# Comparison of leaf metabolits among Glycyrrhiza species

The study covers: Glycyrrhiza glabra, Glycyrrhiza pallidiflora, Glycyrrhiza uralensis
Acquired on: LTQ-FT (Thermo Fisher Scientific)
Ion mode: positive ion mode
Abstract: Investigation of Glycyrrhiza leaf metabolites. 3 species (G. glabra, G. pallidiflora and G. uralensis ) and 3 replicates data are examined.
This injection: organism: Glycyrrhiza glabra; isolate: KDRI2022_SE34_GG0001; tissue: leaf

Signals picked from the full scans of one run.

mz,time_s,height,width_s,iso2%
609.281,309,1.6e5,30,-
280.993,310,2.6e5,10,12
265.016,311,2.4e5,12,44
374.809,339,2.6e5,11,-
710.655,339,1.6e5,11,72
290.847,341,2.6e5,12,-
626.693,341,2.0e5,11,48
542.732,341,1.9e5,14,-
458.770,341,1.8e5,12,-
681.232,378,5.8e5,9,-
353.117,378,2.6e5,9,-
527.159,378,2.6e5,9,-
543.133,378,1.5e5,9,-
681.201,378,1.4e5,9,-
519.178,380,8.2e5,10,-
861.296,380,1.8e5,7,-
522.203,380,1.5e5,16,-
519.160,380,1.4e5,10,-
360.150,385,4.6e5,18,-
325.113,386,2.7e5,7,-
365.106,386,2.5e5,15,-
264.072,390,2.4e5,15,-
1044.384,390,1.4e5,18,-
458.187,391,3.3e5,10,-
702.267,391,2.2e5,20,8
707.222,393,1.9e5,28,8
623.214,395,1.5e5,12,-
628.170,396,1.4e5,14,-
275.103,400,1.4e5,5,-
471.096,410,2.0e5,19,-
667.170,420,1.6e5,9,-
662.214,422,3.8e5,9,-
314.145,426,2.1e5,7,10
376.038,450,1.6e5,58,84
376.038,482,1.4e5,31,-
314.145,585,1.6e5,6,8
641.191,814,2.4e5,9,7
321.100,814,1.8e5,6,-
321.099,815,2.0e5,11,-
376.038,944,1.4e5,39,-
376.038,978,1.6e5,27,-
609.281,983,3.1e5,839,7
376.038,986,1.4e5,16,-
376.038,1018,1.6e5,35,-
376.038,1039,1.6e5,20,-
595.145,1083,2.9e5,15,5
627.190,1164,2.2e5,14,3
303.108,1164,1.9e5,14,-
376.038,1173,1.9e5,144,-
376.038,1217,1.5e5,14,-
376.038,1232,1.6e5,34,-
205.096,1246,5.6e5,11,-
205.094,1246,2.7e5,4,-
577.167,1246,1.5e5,8,-
246.124,1248,1.5e5,10,-
409.187,1249,9.7e5,10,1
205.097,1249,8.2e5,13,-
205.094,1249,3.6e5,14,-
409.176,1249,1.6e5,13,-
573.266,1256,2.7e5,9,4
205.098,1261,2.3e5,6,-
467.189,1271,1.9e5,11,-
462.234,1271,1.4e5,13,-
883.210,1277,1.7e5,19,14
376.038,1283,2.0e5,47,-
378.035,1285,1.5e5,448,3
376.038,1303,1.7e5,6,-
323.074,1305,2.5e5,6,-
623.159,1306,2.9e5,17,-
318.119,1306,1.4e5,20,-
323.074,1313,2.8e5,20,3
579.150,1316,7.9e5,23,6
613.177,1330,4.2e5,17,6
635.159,1330,1.5e5,17,4
376.038,1336,1.8e5,61,-
773.201,1374,2.3e5,17,14
795.197,1376,3.5e5,14,7
773.215,1378,1.4e6,14,13
773.175,1378,3.6e5,12,11
579.150,1391,2.2e5,18,7
419.153,1394,1.4e5,11,-
344.134,1398,4.4e5,21,2
349.090,1399,3.4e5,18,-
597.182,1408,1.8e5,14,5
619.164,1408,1.4e5,11,-
376.038,1412,1.8e5,48,-
611.161,1414,4.3e5,12,4
433.134,1420,3.0e5,11,3
455.116,1420,1.9e5,13,-
867.215,1422,1.5e5,25,-
529.249,1429,1.8e5,12,-
376.038,1429,1.8e5,39,88
551.231,1429,1.7e5,12,-
757.220,1434,5.6e5,11,8
565.156,1434,2.7e5,19,4
420.187,1436,2.1e5,11,-
583.166,1441,1.2e6,25,4
605.148,1441,4.0e5,25,4
583.143,1441,1.9e5,25,-
291.086,1449,3.0e5,15,-
